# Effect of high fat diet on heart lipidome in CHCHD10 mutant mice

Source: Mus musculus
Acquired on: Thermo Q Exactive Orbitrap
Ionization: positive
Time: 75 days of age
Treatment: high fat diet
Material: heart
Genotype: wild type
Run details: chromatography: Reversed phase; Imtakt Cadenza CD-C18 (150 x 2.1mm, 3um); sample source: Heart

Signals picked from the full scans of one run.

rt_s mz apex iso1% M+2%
1552 938.8966 3.3e5 - -
1554 1028.9557 2.6e5 74 -
1556 1002.9407 6.6e5 71 32
1556 951.9142 3.4e5 36 -
1560 976.9254 7.2e5 59 26
1562 972.9331 7.6e5 73 27
1563 946.9172 1.8e6 73 23
1563 951.8720 5.2e5 65 22
1563 1042.9725 4.1e5 78 -
1563 862.8590 3.6e5 66 21
1565 647.6342 5.0e5 41 10
1566 920.9010 1.9e6 64 21
1566 1016.9574 9.2e5 67 27
1567 925.8559 6.0e5 67 21
1570 990.9417 9.3e5 72 28
1570 894.8859 6.0e5 61 22
1570 621.6187 2.7e5 49 -
1576 515.4254 3.4e5 - -
1583 1097.0218 3.4e5 76 34
1583 890.8908 3.2e5 64 15
1583 371.1627 2.6e5 - -
1585 974.9495 3.2e5 73 27
1585 1071.0059 2.7e5 73 33
1586 1123.0400 2.7e5 75 35
1586 1044.9893 2.6e5 65 30
1588 948.9331 4.5e5 59 22
1595 536.1661 3.0e5 44 30
1595 1111.0376 2.6e5 75 38
1606 1099.0373 3.4e5 82 30
1607 1125.0533 6.1e5 82 35
1631 1127.0693 4.7e5 83 33
1631 1153.0850 4.0e5 80 36
1642 553.3905 5.6e5 32 -
1642 365.1061 4.1e5 12 -
1643 907.7736 7.2e5 58 -
1643 909.7881 5.1e5 54 30
1643 883.7712 3.5e5 52 -
1645 393.2978 5.7e5 25 -
1645 993.9535 5.0e5 73 21
1645 447.9046 2.9e5 - -
1645 651.8676 2.6e5 - -
1646 497.4804 8.5e5 70 -
1646 430.9143 8.4e5 6 -
1646 331.9892 7.6e5 62 -
1646 362.9267 6.0e5 6 -
1646 498.9020 6.0e5 - -
1646 566.8897 5.6e5 - -
1646 395.4114 5.5e5 26 -
1646 702.8646 5.1e5 - -
1646 634.8771 4.2e5 - -
1646 770.8525 3.7e5 - -
1646 838.8400 3.3e5 - -
1646 583.8802 2.7e5 - -
1648 608.8777 3.4e5 - -
1648 540.8903 2.5e5 - -
1650 409.2716 3.6e5 23 -
1650 776.7596 3.4e5 - -
1651 776.5917 2.8e5 130 -
1651 1118.8918 2.5e5 - -
1652 1164.6347 5.2e5 - -
1652 1164.8853 4.4e5 - -
1652 1168.6335 2.8e5 89 -
1653 897.7306 1.1e6 53 -
1653 932.1097 7.1e5 - -
1653 932.3099 4.3e5 - -
1653 935.3081 2.9e5 22 -
1654 787.6658 1.2e6 41 14
1654 895.7148 1.1e6 53 -
1654 759.6366 1.1e6 44 13
1654 923.7463 9.8e5 66 -
1654 931.9090 9.6e5 - -
1654 856.5820 5.8e5 60 -
1654 524.3713 5.6e5 34 -
1654 931.7087 5.4e5 - -
1654 871.7146 5.3e5 45 15
1654 931.5067 4.4e5 71 -
1654 794.6044 4.3e5 - -
1654 496.3395 3.8e5 - -
1654 744.5533 3.7e5 56 -
1654 822.7528 3.5e5 48 -
1654 893.6989 3.4e5 66 -
1654 779.4245 3.4e5 - -
1654 1119.1763 3.2e5 - -
1654 935.1076 3.1e5 24 -
1654 919.7146 3.1e5 71 -
1654 811.6674 2.9e5 - -
1654 724.5273 2.8e5 - -
1654 746.6048 2.7e5 - -
1654 1121.1756 2.6e5 - -
1654 756.5521 2.5e5 53 -
1654 738.6453 2.4e5 34 -
1656 758.5689 4.2e6 46 -
1656 808.5823 3.9e6 52 -
1656 874.7848 3.4e6 57 -
1656 792.5529 2.9e6 52 -
1656 734.5689 2.7e6 46 14
1656 768.5533 2.6e6 51 14
1656 832.5826 1.9e6 64 -
1656 850.7844 1.2e6 60 22
1656 830.5686 1.2e6 62 -
1656 776.5580 1.2e6 48 30
1656 731.6057 1.2e6 50 -
1656 814.6311 9.7e5 46 29
1656 792.5890 9.6e5 39 -
1656 921.7305 8.9e5 59 -
1656 748.5269 8.5e5 52 -
1656 790.5737 8.5e5 62 -
1656 813.6869 8.2e5 59 -
1656 703.5743 7.7e5 38 11
1656 764.5219 7.2e5 44 -
1656 790.5367 7.1e5 63 -
1656 815.6980 6.2e5 54 14
1656 766.5737 5.4e5 40 -
1656 752.5584 5.1e5 52 -
1656 766.5362 5.1e5 45 -
1656 928.8306 4.9e5 67 -
1656 869.6993 4.6e5 54 -
1656 753.6134 4.6e5 60 -
1656 904.5907 4.4e5 62 -
1656 599.5032 4.2e5 45 -
1656 828.5500 4.1e5 36 -
1656 627.5347 4.1e5 46 -
1656 1164.3840 4.0e5 50 -
1656 804.5512 4.0e5 47 -
1656 922.7847 3.7e5 47 -
1656 796.5834 3.5e5 51 -
1656 774.5409 3.3e5 66 -
1656 601.5192 3.2e5 - -
1656 780.5518 2.9e5 53 -
1656 1118.7471 2.8e5 - -
1656 1121.6039 2.7e5 - -
1656 820.7375 2.7e5 44 -
1656 1164.1337 2.6e5 - -
1656 785.6486 2.6e5 58 -
1657 876.7999 3.5e6 56 -
1657 902.8153 3.3e6 59 -
1657 900.8002 3.0e6 60 -
1657 848.7692 1.4e6 63 -
1657 898.7848 1.3e6 62 -
1657 872.7692 1.2e6 59 -
1657 812.6550 6.7e5 40 -
1657 846.7539 6.1e5 68 -
1657 905.7569 4.7e5 58 -
1657 924.7996 4.6e5 60 -
1657 930.8470 4.5e5 70 -
1657 926.8153 4.2e5 71 -
1657 896.7693 4.1e5 50 -
1657 1165.1361 3.7e5 - -
1657 853.7245 2.9e5 52 -
1657 829.7974 2.5e5 - -
1657 948.8004 2.4e5 41 -
1657 950.8149 2.4e5 67 -
1711 810.6015 2.7e5 48 -
1711 834.6015 2.4e5 53 -
